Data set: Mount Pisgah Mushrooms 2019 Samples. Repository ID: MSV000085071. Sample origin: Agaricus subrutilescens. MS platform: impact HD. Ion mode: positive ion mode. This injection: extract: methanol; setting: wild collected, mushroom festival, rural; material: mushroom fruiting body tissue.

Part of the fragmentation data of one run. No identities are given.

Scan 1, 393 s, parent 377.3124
69.037 4 | 107.057 6 | 109.074 4 | 121.075 6 |
142.053 9 | 149.109 11 | 155.062 7 | 157.079 100 |
158.083 11 | 159.095 59 | 160.097 7 | 171.096 8 |
173.110 4 | 183.097 5 | 195.097 4 | 197.113 7 |
199.129 5 | 209.116 5 | 225.145 4 | 235.130 5 |
237.147 5 | 249.148 11 | 250.155 11 | 251.163 14 |
252.171 8 | 253.180 4 | 375.296 26 | 377.313 82

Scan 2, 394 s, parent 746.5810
95.057 5 | 184.053 100 | 263.223 5 | 272.246 5 |
276.256 8 | 277.203 6 | 294.266 7 | 301.205 5 |
317.198 15 | 319.214 20 | 443.236 25 | 444.239 5 |
491.370 9 | 531.402 14 | 548.502 5 | 561.488 19 |
562.496 10 | 566.515 5 | 573.486 5 | 603.534 20 |
604.535 7 | 613.484 13 | 614.480 5 | 635.466 5 |
653.479 36 | 654.480 5 | 743.445 5 | 744.559 9

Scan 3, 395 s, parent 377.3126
69.036 3 | 83.054 3 | 93.039 3 | 95.056 3 |
107.057 5 | 109.073 3 | 121.076 4 | 135.092 3 |
142.054 7 | 143.060 3 | 149.109 12 | 155.063 3 |
157.079 100 | 158.083 13 | 159.094 55 | 160.097 6 |
171.096 10 | 183.096 4 | 197.114 6 | 211.129 4 |
237.147 4 | 249.149 5 | 250.156 3 | 251.163 5 |
252.171 5 | 253.179 6 | 375.297 8 | 377.312 75

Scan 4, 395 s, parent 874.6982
107.058 2 | 121.074 2 | 125.108 1 | 149.108 2 |
159.094 2 | 161.074 2 | 161.111 2 | 163.126 2 |
173.074 1 | 175.091 2 | 184.054 3 | 191.087 4 |
245.211 2 | 251.164 1 | 269.178 2 | 377.313 100 |
378.315 30 | 379.319 4 | 393.308 6 | 394.310 2 |
395.323 10 | 396.326 4 | 411.319 4 | 429.330 6 |
430.332 2 | 451.313 46 | 452.319 5 | 469.325 3

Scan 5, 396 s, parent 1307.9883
451.314 100 | 452.317 30 | 453.320 4 | 469.325 15 |
470.327 5 | 879.652 4 | 880.654 2

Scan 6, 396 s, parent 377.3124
93.039 5 | 95.055 7 | 107.059 4 | 121.073 12 |
123.088 5 | 135.093 4 | 142.052 8 | 149.110 7 |
155.062 6 | 157.078 100 | 158.084 17 | 159.094 50 |
163.127 4 | 169.083 5 | 171.094 8 | 181.083 4 |
183.094 4 | 185.113 6 | 195.096 6 | 197.111 10 |
209.113 5 | 237.148 6 | 251.164 11 | 252.178 9 |
253.181 10 | 293.222 4 | 375.298 11 | 377.310 69

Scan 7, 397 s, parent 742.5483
95.056 7 | 109.074 6 | 119.058 5 | 121.075 7 |
137.106 5 | 142.923 5 | 181.141 6 | 184.053 100 |
185.056 8 | 263.223 8 | 278.235 8 | 290.234 13 |
308.249 9 | 317.197 5 | 337.264 8 | 348.277 5 |
443.237 6 | 461.199 14 | 544.467 7 | 561.486 22 |
562.484 21 | 599.505 39 | 600.505 16 | 601.508 14 |
603.535 46 | 604.535 13 | 739.506 5 | 740.519 6

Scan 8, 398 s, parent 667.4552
173.111 3 | 187.093 4 | 251.169 2 | 277.201 3 |
301.202 3 | 303.218 2 | 315.183 3 | 317.198 17 |
318.207 2 | 319.217 11 | 337.169 3 | 337.261 4 |
341.198 18 | 342.204 6 | 351.244 7 | 369.196 3 |
371.211 4 | 373.225 20 | 374.231 5 | 569.456 8 |
570.458 4 | 622.029 6 | 653.466 6 | 664.444 15 |
664.937 7 | 665.378 3 | 665.476 19 | 667.456 100

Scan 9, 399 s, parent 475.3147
321.171 100 | 322.175 25 | 323.181 3 | 325.204 1 |
337.264 2 | 339.183 41 | 340.186 8 | 341.195 2 |
461.204 2 | 473.387 2

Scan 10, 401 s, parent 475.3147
81.040 1 | 95.055 1 | 119.058 2 | 123.092 2 |
149.107 1 | 159.094 1 | 197.062 2 | 197.098 1 |
321.172 100 | 322.175 25 | 323.181 3 | 337.265 4 |
339.184 36 | 340.185 8 | 341.190 1 | 417.365 1 |
461.205 3 | 472.307 1 | 473.350 3 | 473.395 2 |
475.319 3

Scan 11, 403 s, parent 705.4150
123.089 2 | 149.106 2 | 184.053 6 | 187.094 2 |
267.195 4 | 271.229 3 | 276.256 2 | 277.260 3 |
278.263 2 | 337.264 2 | 367.235 3 | 423.211 3 |
423.265 2 | 461.196 2 | 504.468 2 | 561.484 4 |
562.495 2 | 563.496 3 | 589.517 3 | 591.436 2 |
604.533 2 | 609.467 2 | 671.487 10 | 672.493 3 |
685.446 2 | 703.433 7 | 703.511 20 | 705.415 100

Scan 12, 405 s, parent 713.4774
81.038 5 | 95.056 7 | 107.058 4 | 109.072 8 |
121.074 4 | 123.091 10 | 133.074 4 | 149.108 4 |
175.123 4 | 239.220 4 | 263.224 17 | 264.226 4 |
306.268 5 | 313.259 4 | 337.264 10 | 423.206 4 |
425.229 4 | 573.488 15 | 574.483 4 | 575.503 100 |
576.505 28 | 577.513 14 | 599.503 67 | 600.509 24 |
601.507 6 | 710.446 6 | 711.461 14 | 713.476 16

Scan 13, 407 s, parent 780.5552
86.065 2 | 109.073 1 | 124.975 1 | 146.958 27 |
164.972 1 | 184.053 100 | 185.057 5 | 207.979 5 |
348.244 2 | 413.259 1 | 441.235 1 | 457.227 1 |
465.235 2 | 574.490 1 | 575.504 12 | 576.506 5 |
577.500 1 | 597.485 28 | 598.491 10 | 599.499 5 |
637.482 1 | 721.481 20 | 722.483 10 | 723.484 2 |
724.482 1 | 777.517 1 | 778.539 2 | 780.554 33

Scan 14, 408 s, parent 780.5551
86.066 5 | 124.974 2 | 146.958 33 | 164.971 2 |
179.966 1 | 184.053 100 | 185.057 5 | 207.981 4 |
337.266 1 | 389.273 2 | 439.214 2 | 465.235 2 |
520.341 1 | 575.504 17 | 576.504 7 | 577.517 1 |
589.478 1 | 597.486 34 | 598.488 13 | 599.496 5 |
600.505 2 | 721.481 26 | 722.481 13 | 723.487 3 |
777.513 2 | 777.614 1 | 778.525 2 | 780.555 39

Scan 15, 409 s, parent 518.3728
86.065 7 | 97.034 3 | 104.078 16 | 124.975 3 |
145.076 2 | 153.034 3 | 184.054 100 | 185.056 6 |
191.162 3 | 197.059 4 | 237.099 3 | 258.100 4 |
305.117 8 | 306.126 3 | 337.260 9 | 361.186 38 |
362.189 6 | 417.248 15 | 418.250 5 | 459.334 3 |
473.314 4 | 474.314 4 | 481.285 3 | 502.315 8 |
503.332 3 | 515.360 4 | 515.438 4 | 516.400 4

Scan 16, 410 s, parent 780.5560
86.066 4 | 124.974 2 | 146.958 31 | 147.963 1 |
164.972 1 | 184.053 100 | 185.057 3 | 207.979 4 |
263.222 1 | 335.211 1 | 465.236 2 | 478.326 1 |
502.324 1 | 575.503 12 | 576.507 5 | 577.513 2 |
597.486 30 | 598.487 11 | 599.497 5 | 721.482 25 |
722.483 13 | 723.485 2 | 777.570 3 | 778.517 2 |
778.584 2 | 780.555 38

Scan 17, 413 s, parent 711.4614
81.037 4 | 95.056 5 | 109.074 7 | 123.090 4 |
133.076 5 | 147.095 5 | 161.110 6 | 179.121 4 |
239.221 4 | 245.210 4 | 259.191 4 | 263.223 13 |
276.254 8 | 277.202 15 | 278.208 5 | 337.264 15 |
351.245 8 | 409.228 9 | 516.475 4 | 575.502 100 |
595.477 6 | 599.501 23 | 600.507 5 | 613.482 41 |
614.485 21 | 615.492 5 | 709.449 14 | 711.467 6

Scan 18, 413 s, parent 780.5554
86.065 4 | 124.973 2 | 132.076 2 | 146.958 29 |
147.959 1 | 164.971 1 | 184.053 100 | 185.056 4 |
207.981 4 | 263.222 2 | 465.232 1 | 575.502 12 |
576.506 5 | 577.507 2 | 597.486 27 | 598.488 10 |
599.496 5 | 721.480 21 | 722.482 10 | 723.487 3 |
777.556 2 | 778.571 1 | 780.555 33

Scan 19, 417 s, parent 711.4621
95.056 8 | 107.056 3 | 109.074 5 | 123.092 3 |
147.092 4 | 163.126 4 | 239.220 4 | 245.211 4 |
262.238 8 | 263.225 9 | 276.256 4 | 277.201 6 |
313.263 3 | 337.264 12 | 338.268 3 | 534.487 3 |
551.329 3 | 575.502 100 | 576.505 3 | 599.500 16 |
600.508 5 | 607.397 3 | 613.482 19 | 614.483 10 |
708.172 16 | 709.168 31 | 709.447 6 | 711.466 7

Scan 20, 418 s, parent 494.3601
69.037 1 | 154.990 1 | 204.081 1 | 216.085 5 |
242.103 1 | 246.097 2 | 260.114 3 | 274.132 4 |
275.136 1 | 329.164 1 | 330.198 1 | 337.265 1 |
357.195 3 | 368.215 2 | 369.221 4 | 370.229 6 |
371.232 2 | 406.270 1 | 407.272 1 | 410.260 3 |
411.266 1 | 424.278 11 | 425.281 4 | 448.354 1 |
466.367 1 | 476.348 7 | 477.355 3 | 494.359 100

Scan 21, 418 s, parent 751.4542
109.074 12 | 120.940 15 | 123.091 12 | 184.052 20 |
261.208 20 | 263.222 13 | 317.237 20 | 337.264 24 |
439.220 14 | 525.353 91 | 526.356 22 | 565.391 11 |
597.488 100 | 598.493 23 | 599.502 14 | 613.480 12 |
623.331 56 | 624.335 24 | 629.551 10 | 635.464 59 |
636.466 15 | 651.536 11 | 653.475 22 | 717.452 12 |
733.434 12 | 748.532 20 | 749.535 13 | 751.460 13

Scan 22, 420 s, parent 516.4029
81.038 21 | 95.055 7 | 122.079 6 | 123.091 9 |
124.058 6 | 133.075 6 | 135.092 7 | 137.109 20 |
151.089 9 | 164.100 6 | 179.093 6 | 184.054 37 |
193.103 9 | 197.061 8 | 197.120 6 | 243.194 6 |
253.181 7 | 255.195 9 | 272.199 36 | 273.205 7 |
283.246 10 | 284.249 6 | 301.204 100 | 302.207 20 |
318.211 8 | 319.213 10 | 513.432 6 | 514.396 5

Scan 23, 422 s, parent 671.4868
109.074 1 | 122.070 1 | 135.091 1 | 167.085 1 |
177.108 1 | 181.062 1 | 303.220 1 | 314.263 1 |
319.214 5 | 320.219 1 | 321.231 1 | 333.195 1 |
335.211 1 | 337.260 1 | 353.260 1 | 357.259 1 |
369.192 1 | 371.211 2 | 375.242 4 | 376.243 1 |
389.225 1 | 575.502 1 | 576.499 1 | 615.493 1 |
639.456 1 | 668.500 1 | 669.472 4 | 671.486 100

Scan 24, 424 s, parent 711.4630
95.056 6 | 109.073 8 | 135.091 9 | 137.107 6 |
147.094 5 | 161.109 7 | 179.123 31 | 263.220 12 |
276.255 20 | 277.202 44 | 278.206 7 | 295.215 5 |
337.263 13 | 351.243 10 | 423.205 9 | 439.197 5 |
530.494 11 | 571.468 22 | 572.474 8 | 575.502 100 |
599.501 24 | 600.506 10 | 607.390 8 | 613.481 72 |
614.485 32 | 615.484 7 | 709.459 8 | 711.464 6

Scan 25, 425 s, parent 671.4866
81.038 6 | 95.059 8 | 105.042 6 | 109.071 8 |
137.106 6 | 175.090 7 | 175.126 12 | 197.172 6 |
267.197 6 | 269.215 8 | 277.209 7 | 285.205 7 |
303.221 7 | 306.266 6 | 319.214 15 | 333.194 12 |
337.264 9 | 353.205 15 | 371.212 100 | 372.210 15 |
533.451 38 | 534.457 7 | 575.502 36 | 576.507 11 |
668.469 6 | 669.378 11 | 669.473 53 | 671.487 85

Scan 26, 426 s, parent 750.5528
496.322 1 | 750.552 100

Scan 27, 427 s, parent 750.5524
496.327 1 | 750.552 100

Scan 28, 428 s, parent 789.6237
133.076 2 | 184.053 100 | 185.057 9 | 186.056 3 |
259.230 12 | 260.227 2 | 272.245 10 | 276.255 50 |
277.256 11 | 278.259 2 | 294.266 6 | 295.272 2 |
338.294 3 | 368.310 13 | 369.308 3 | 518.492 3 |
530.491 26 | 531.496 12 | 532.511 4 | 548.502 26 |
549.505 10 | 603.533 4 | 629.549 6 | 630.554 2 |
710.561 20 | 711.564 10 | 786.605 7 | 787.606 3

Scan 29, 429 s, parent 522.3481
95.057 5 | 104.079 16 | 105.042 5 | 124.093 4 |
173.000 4 | 184.053 100 | 186.054 7 | 193.064 9 |
209.059 7 | 309.100 6 | 337.259 9 | 502.327 6 |
519.395 5 | 520.344 8

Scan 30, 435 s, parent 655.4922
105.041 1 | 109.073 1 | 119.059 1 | 173.110 1 |
196.114 1 | 242.120 1 | 252.254 2 | 264.254 3 |
265.235 1 | 282.266 8 | 283.274 1 | 300.278 3 |
301.284 1 | 303.221 2 | 319.212 6 | 320.217 1 |
337.263 3 | 359.249 1 | 375.242 4 | 480.402 16 |
481.403 6 | 482.413 1 | 620.602 1 | 638.604 6 |
639.612 2 | 652.510 1 | 653.473 4 | 655.492 100

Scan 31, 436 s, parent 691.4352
81.037 4 | 109.074 3 | 120.938 3 | 123.092 2 |
154.985 3 | 161.108 2 | 173.108 5 | 261.208 2 |
269.212 2 | 305.234 3 | 335.208 2 | 335.245 3 |
337.263 6 | 407.212 2 | 409.222 3 | 423.209 12 |
424.215 6 | 425.226 3 | 575.500 20 | 576.499 7 |
577.515 3 | 597.487 13 | 598.493 3 | 688.437 2 |
688.494 2 | 689.531 7 | 689.596 2 | 691.435 100

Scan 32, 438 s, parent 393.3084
97.035 3 | 109.073 4 | 121.074 3 | 155.063 3 |
157.078 3 | 171.097 3 | 173.076 4 | 183.097 3 |
185.114 2 | 197.114 5 | 199.093 4 | 209.112 5 |
211.130 4 | 213.109 3 | 214.116 4 | 215.126 5 |
224.137 4 | 227.125 4 | 239.126 3 | 241.142 6 |
251.166 3 | 253.144 17 | 254.145 6 | 267.161 9 |
268.168 100 | 269.171 19 | 270.178 3 | 393.308 60

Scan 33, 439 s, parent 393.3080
69.037 3 | 95.055 2 | 105.042 2 | 109.073 4 |
145.078 2 | 157.079 3 | 171.095 4 | 173.074 4 |
174.081 3 | 183.097 5 | 185.112 2 | 195.100 3 |
197.115 4 | 199.093 3 | 209.115 2 | 211.130 4 |
214.118 4 | 215.126 3 | 224.137 6 | 227.128 3 |
241.144 5 | 253.143 22 | 254.148 4 | 267.161 8 |
268.168 100 | 269.173 20 | 270.179 3 | 393.308 54

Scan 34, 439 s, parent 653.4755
109.072 1 | 123.088 1 | 135.091 1 | 173.114 1 |
252.253 1 | 264.255 3 | 265.240 1 | 267.197 1 |
282.266 6 | 283.271 1 | 300.280 2 | 310.300 1 |
317.197 10 | 318.202 1 | 337.263 2 | 373.225 5 |
396.235 1 | 480.401 1 | 620.593 1 | 621.599 1 |
634.501 7 | 635.505 2 | 638.612 3 | 639.616 1 |
650.489 1 | 651.495 1 | 653.476 100

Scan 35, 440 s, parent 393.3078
69.036 3 | 109.074 4 | 155.063 3 | 157.078 3 |
171.095 4 | 173.076 4 | 183.097 5 | 195.099 3 |
197.113 6 | 199.093 3 | 209.115 5 | 211.129 4 |
213.110 2 | 214.117 4 | 215.124 4 | 223.131 2 |
224.139 6 | 226.154 2 | 227.126 3 | 228.131 2 |
241.143 6 | 251.165 3 | 253.144 25 | 254.148 5 |
267.158 10 | 268.168 100 | 269.172 21 | 393.307 47

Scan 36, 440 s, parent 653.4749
95.056 1 | 252.254 1 | 264.255 4 | 265.242 2 |
270.266 1 | 282.266 11 | 283.268 1 | 285.214 1 |
299.292 2 | 300.276 5 | 310.299 1 | 317.198 21 |
318.200 5 | 319.204 1 | 337.264 3 | 373.227 10 |
374.231 1 | 480.398 2 | 565.568 1 | 616.491 1 |
620.592 2 | 634.505 10 | 635.504 4 | 636.510 1 |
638.608 6 | 639.613 2 | 650.498 1 | 653.475 100

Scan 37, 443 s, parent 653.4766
95.056 1 | 109.073 1 | 205.049 1 | 264.256 5 |
281.280 1 | 282.267 10 | 283.272 2 | 299.290 2 |
300.279 4 | 310.300 2 | 311.300 1 | 317.198 13 |
318.205 2 | 327.328 1 | 337.266 1 | 339.183 2 |
356.342 1 | 373.225 3 | 374.238 2 | 480.405 1 |
620.596 3 | 634.507 8 | 635.505 3 | 638.607 9 |
639.608 3 | 651.398 1 | 651.479 1 | 653.476 100

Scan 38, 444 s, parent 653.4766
252.255 4 | 264.253 10 | 265.248 3 | 281.282 3 |
282.267 23 | 299.295 8 | 300.278 7 | 310.299 7 |
317.199 23 | 318.200 6 | 319.214 4 | 327.325 3 |
337.264 4 | 356.346 3 | 373.227 8 | 565.566 5 |
566.567 4 | 620.596 4 | 634.507 10 | 635.508 4 |
638.609 11 | 639.606 5 | 650.492 3 | 650.541 4 |
651.463 3 | 651.501 3 | 651.533 3 | 653.476 100

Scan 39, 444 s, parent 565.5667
105.042 1 | 109.073 2 | 132.074 2 | 173.064 1 |
184.869 1 | 191.162 1 | 281.281 20 | 282.267 95 |
283.270 21 | 284.275 3 | 299.293 22 | 300.297 7 |
309.316 16 | 310.300 100 | 311.303 22 | 312.304 2 |
327.327 17 | 328.330 6 | 429.322 1 | 547.555 1 |
563.378 2 | 563.447 2 | 565.564 9

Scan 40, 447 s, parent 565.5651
87.014 4 | 105.040 7 | 121.074 3 | 123.056 4 |
135.053 2 | 137.032 2 | 179.050 4 | 211.077 3 |
237.095 3 | 247.114 2 | 267.106 3 | 277.124 3 |
281.281 15 | 282.267 100 | 283.273 21 | 299.294 24 |
300.294 5 | 309.316 19 | 310.300 95 | 311.300 27 |
312.307 6 | 327.327 30 | 328.330 6 | 341.205 4 |
375.240 3 | 562.296 3 | 563.389 8 | 565.560 12

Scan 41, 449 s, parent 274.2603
88.045 10 | 105.041 5 | 106.057 8 | 230.121 6 |
256.248 16 | 257.254 5 | 272.222 5 | 274.260 100

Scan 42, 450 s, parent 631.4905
95.054 2 | 105.042 2 | 118.060 2 | 197.062 2 |
197.097 2 | 283.197 2 | 293.194 2 | 299.047 2 |
307.141 2 | 319.214 5 | 320.216 3 | 335.250 2 |
337.264 1 | 341.156 1 | 353.204 2 | 357.314 1 |
375.245 3 | 571.513 3 | 574.481 4 | 575.489 2 |
628.322 2 | 628.495 3 | 629.330 2 | 629.471 33 |
631.491 100

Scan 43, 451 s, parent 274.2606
88.045 12 | 102.060 8 | 105.040 4 | 106.057 17 |
217.147 4 | 230.092 4 | 256.249 21 | 272.183 4 |
272.232 6 | 274.261 100

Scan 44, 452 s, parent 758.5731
86.065 2 | 95.055 2 | 105.041 2 | 124.974 2 |
184.053 100 | 185.056 4 | 259.228 5 | 263.224 2 |
276.255 31 | 277.258 6 | 294.265 3 | 300.279 6 |
337.264 2 | 396.339 4 | 558.523 10 | 559.527 4 |
560.536 3 | 575.503 4 | 576.528 5 | 577.534 3 |
599.503 9 | 600.504 4 | 601.518 5 | 603.534 12 |
604.536 3 | 738.593 3 | 739.593 2 | 758.573 8

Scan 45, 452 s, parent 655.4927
105.041 3 | 123.015 1 | 137.070 2 | 149.113 1 |
173.113 2 | 237.091 1 | 255.105 1 | 261.207 1 |
277.206 2 | 282.268 5 | 283.268 2 | 299.288 1 |
310.299 2 | 317.198 1 | 319.216 12 | 320.214 3 |
335.245 3 | 337.261 2 | 339.182 1 | 341.196 3 |
343.208 2 | 373.226 2 | 375.236 2 | 376.242 2 |
589.477 2 | 653.393 2 | 653.469 3 | 655.493 100

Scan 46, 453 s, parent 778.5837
146.958 1 | 184.053 10 | 348.278 1 | 496.322 1 |
597.483 1 | 721.484 1 | 778.584 100

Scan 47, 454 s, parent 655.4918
105.041 1 | 151.083 1 | 179.121 1 | 197.057 1 |
277.201 2 | 278.204 1 | 281.288 1 | 282.267 2 |
283.266 1 | 299.294 1 | 309.314 1 | 310.301 1 |
313.264 1 | 319.215 3 | 327.324 1 | 337.261 1 |
339.278 1 | 341.193 1 | 351.242 1 | 375.243 1 |
421.218 1 | 589.479 1 | 590.502 1 | 638.605 1 |
652.458 1 | 653.316 1 | 653.501 1 | 655.490 100

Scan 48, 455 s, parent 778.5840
146.959 2 | 184.053 18 | 575.502 1 | 597.488 1 |
598.496 1 | 721.479 1 | 722.491 1 | 778.584 100

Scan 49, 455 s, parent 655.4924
179.123 1 | 277.206 1 | 280.252 1 | 282.266 1 |
308.245 1 | 319.213 7 | 320.220 1 | 337.264 2 |
351.248 1 | 375.243 3 | 376.250 1 | 413.292 1 |
589.491 1 | 638.607 1 | 652.409 1 | 655.490 100

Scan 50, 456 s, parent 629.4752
123.015 1 | 123.088 1 | 138.039 1 | 193.059 1 |
197.059 1 | 213.097 1 | 281.285 1 | 282.266 3 |
283.270 1 | 299.292 1 | 310.299 4 | 313.256 1 |
317.197 10 | 318.197 1 | 319.216 1 | 321.232 1 |
327.323 1 | 337.265 1 | 355.069 1 | 373.227 4 |
374.227 2 | 437.188 1 | 479.226 1 | 565.564 2 |
627.341 1 | 627.448 2 | 627.521 1 | 629.474 100

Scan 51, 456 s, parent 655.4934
105.040 1 | 106.022 1 | 122.072 1 | 135.092 1 |
145.037 2 | 149.108 1 | 163.051 1 | 233.209 1 |
251.223 1 | 277.203 1 | 280.251 3 | 282.268 2 |
308.248 2 | 310.300 1 | 317.195 1 | 319.214 15 |
320.219 4 | 326.258 1 | 337.263 4 | 338.268 1 |
353.199 1 | 375.244 7 | 376.251 1 | 413.294 1 |
414.307 1 | 596.497 1 | 653.509 1 | 655.492 100
